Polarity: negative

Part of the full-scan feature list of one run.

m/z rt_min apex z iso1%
499.184 5.07 2.4e1 - -
913.338 5.07 8.1e0 - -
102.950 5.08 2.1e1 - -
723.146 5.08 1.8e1 - -
112.987 5.08 6.1e0 - -
118.995 5.08 6.1e0 - -
146.940 5.09 1.0e1 - -
675.285 5.10 3.0e1 - -
100.936 5.10 9.5e0 - -
119.053 5.11 5.2e1 - -
389.132 5.11 5.0e1 - -
807.272 5.11 4.3e1 - -
577.176 5.12 1.6e1 - -
505.139 5.12 1.5e1 - -
134.995 5.12 9.1e0 - -
730.047 5.12 5.0e1 - -
409.190 5.13 3.4e1 - -
427.200 5.14 4.1e1 - -
657.112 5.14 3.7e1 - -
733.059 5.14 9.1e0 - -
471.221 5.15 2.1e1 - -
117.933 5.15 1.1e1 - -
679.155 5.16 2.6e1 1 42
823.304 5.16 1.8e1 - -
162.991 5.16 1.4e1 - -
729.288 5.17 9.1e0 - -
535.319 5.18 4.2e1 - -
619.287 5.18 1.1e1 - -
723.172 5.18 8.1e0 - -
632.070 5.19 3.1e1 - -
537.345 5.19 2.3e1 - -
341.112 5.19 1.9e1 - -
206.976 5.19 1.7e1 - -
134.992 5.19 1.1e1 - -
353.111 5.20 5.6e1 - -
371.117 5.20 4.6e1 - -
434.058 5.20 2.4e1 - -
183.019 5.20 2.1e1 - -
515.161 5.21 4.7e1 - -
633.098 5.21 2.2e1 - -
579.140 5.21 8.1e0 - -
145.932 5.22 1.3e1 - -
162.987 5.22 1.2e1 - -
100.932 5.22 1.2e1 - -
134.997 5.23 1.2e1 - -
659.125 5.23 9.4e0 - -
179.062 5.23 9.1e0 - -
115.925 5.24 2.2e1 - -
535.309 5.25 2.9e1 - -
178.981 5.25 1.3e1 - -
174.880 5.25 1.0e1 - -
121.032 5.27 4.3e1 - -
118.997 5.27 1.0e1 - -
775.244 5.28 2.2e1 - -
730.062 5.28 2.2e1 - -
615.233 5.29 1.3e1 - -
494.092 5.29 1.0e1 - -
678.134 5.29 2.8e1 - -
562.010 5.29 2.4e1 - -
115.921 5.29 1.8e1 - -
715.266 5.29 7.1e0 - -
466.098 5.30 4.7e1 - -
578.010 5.30 1.3e1 - -
454.205 5.31 9.8e0 - -
145.937 5.31 7.1e0 - -
419.138 5.34 5.2e1 - -
759.267 5.34 3.4e1 1 53
823.317 5.34 2.3e1 - -
100.944 5.34 6.5e0 - -
822.335 5.34 3.6e1 - -
102.952 5.34 2.3e1 - -
797.294 5.35 5.7e1 - -
145.932 5.35 1.1e1 - -
837.327 5.36 6.4e1 1 56
901.282 5.36 2.7e1 - -
558.230 5.36 2.3e1 - -
795.308 5.38 2.8e1 - -
102.953 5.38 2.7e1 - -
112.983 5.38 1.1e1 - -
206.976 5.39 1.9e1 - -
455.112 5.39 1.7e1 - -
134.991 5.39 1.2e1 - -
791.259 5.39 8.2e0 - -
704.272 5.40 2.5e1 - -
484.076 5.40 4.9e1 - -
678.130 5.40 2.5e1 - -
146.940 5.40 2.0e1 - -
743.260 5.40 1.8e1 - -
800.198 5.40 1.1e1 - -
757.235 5.41 5.9e1 1 53
179.112 5.41 4.5e1 - -
699.270 5.41 1.6e1 - -
503.177 5.41 1.2e1 - -
656.117 5.42 1.9e1 - -
521.351 5.42 1.1e1 - -
639.158 5.42 1.0e1 - -
757.249 5.43 3.7e1 - -
759.258 5.43 2.5e1 - -
692.106 5.44 3.3e1 - -
573.166 5.44 2.0e1 - -
470.210 5.44 1.9e1 - -
115.922 5.44 1.6e1 - -
679.120 5.44 1.0e1 - -
409.184 5.44 1.0e1 - -
810.047 5.44 7.1e0 - -
737.114 5.45 3.1e1 - -
693.116 5.45 2.8e1 - -
677.134 5.45 4.6e1 - -
708.104 5.45 1.9e1 - -
902.280 5.45 1.2e1 - -
536.316 5.46 1.7e1 - -
206.981 5.47 1.8e1 - -
118.997 5.47 7.7e0 - -
599.263 5.48 1.6e1 - -
190.931 5.49 1.2e1 - -
133.015 5.50 1.3e1 - -
875.249 5.50 7.1e0 - -
823.327 5.51 1.4e1 - -
117.929 5.51 1.3e1 - -
187.099 5.51 1.8e1 - -
134.993 5.51 1.7e1 - -
100.936 5.51 1.3e1 - -
145.932 5.51 1.2e1 - -
118.993 5.51 8.1e0 - -
178.979 5.52 9.4e0 - -
923.274 5.52 9.1e0 - -
543.180 5.53 2.1e1 - -
544.177 5.53 7.1e0 - -
535.319 5.54 3.6e1 - -
795.280 5.55 6.1e0 - -
758.244 5.56 2.3e1 - -
125.931 5.56 6.7e0 - -
206.974 5.56 2.2e1 - -
678.165 5.57 1.7e1 - -
659.314 5.57 9.1e0 - -
867.261 5.58 7.8e0 - -
102.952 5.60 2.8e1 - -
118.998 5.60 9.1e0 - -
677.146 5.61 4.4e1 - -
173.877 5.61 1.3e1 - -
183.017 5.61 1.6e1 - -
145.937 5.62 1.3e1 - -
731.043 5.62 9.1e0 - -
112.990 5.63 1.4e1 - -
523.357 5.64 4.3e1 - -
869.334 5.64 8.1e0 - -
600.118 5.65 6.1e0 - -
486.090 5.66 4.2e1 - -
207.104 5.66 2.9e1 - -
519.320 5.66 1.4e1 - -
730.049 5.66 7.8e0 - -
103.923 5.67 1.7e1 - -
226.125 5.67 1.7e1 - -
162.989 5.67 1.4e1 - -
174.881 5.67 1.2e1 - -
117.930 5.68 1.6e1 - -
181.129 5.69 3.8e1 - -
427.161 5.72 2.8e1 - -
555.103 5.72 1.5e1 - -
577.154 5.72 2.2e1 - -
522.336 5.72 1.2e1 - -
102.951 5.73 2.4e1 - -
588.171 5.73 2.3e1 - -
112.987 5.73 1.2e1 - -
521.340 5.74 4.5e1 - -
647.277 5.74 3.1e1 - -
100.935 5.74 1.8e1 - -
595.208 5.74 1.0e1 - -
223.067 5.75 6.4e1 - -
708.119 5.75 1.7e1 - -
737.112 5.76 4.9e1 - -
779.307 5.77 2.8e1 - -
469.184 5.78 1.4e1 - -
103.927 5.78 1.3e1 - -
824.337 5.78 1.0e1 - -
709.110 5.78 9.4e0 - -
115.923 5.78 2.4e1 - -
764.316 5.79 1.9e1 - -
134.992 5.79 1.2e1 - -
183.015 5.80 1.3e1 - -
521.337 5.83 5.1e1 - -
103.923 5.83 1.8e1 - -
716.201 5.83 4.1e0 - -
183.011 5.85 9.1e0 - -
576.260 5.86 8.1e0 - -
765.365 5.86 7.9e0 - -
146.949 5.87 1.3e1 - -
546.116 5.88 1.7e1 - -
523.348 5.89 3.7e1 1 26
893.340 5.89 1.3e1 - -
223.103 5.89 1.6e1 - -
100.933 5.89 1.4e1 - -
169.883 5.89 5.1e0 - -
535.325 5.90 7.2e0 - -
621.354 5.91 1.8e1 - -
787.274 5.92 1.6e1 - -
663.280 5.92 8.1e0 - -
183.015 5.93 1.6e1 - -
112.988 5.94 9.1e0 - -
677.124 5.94 2.0e1 - -
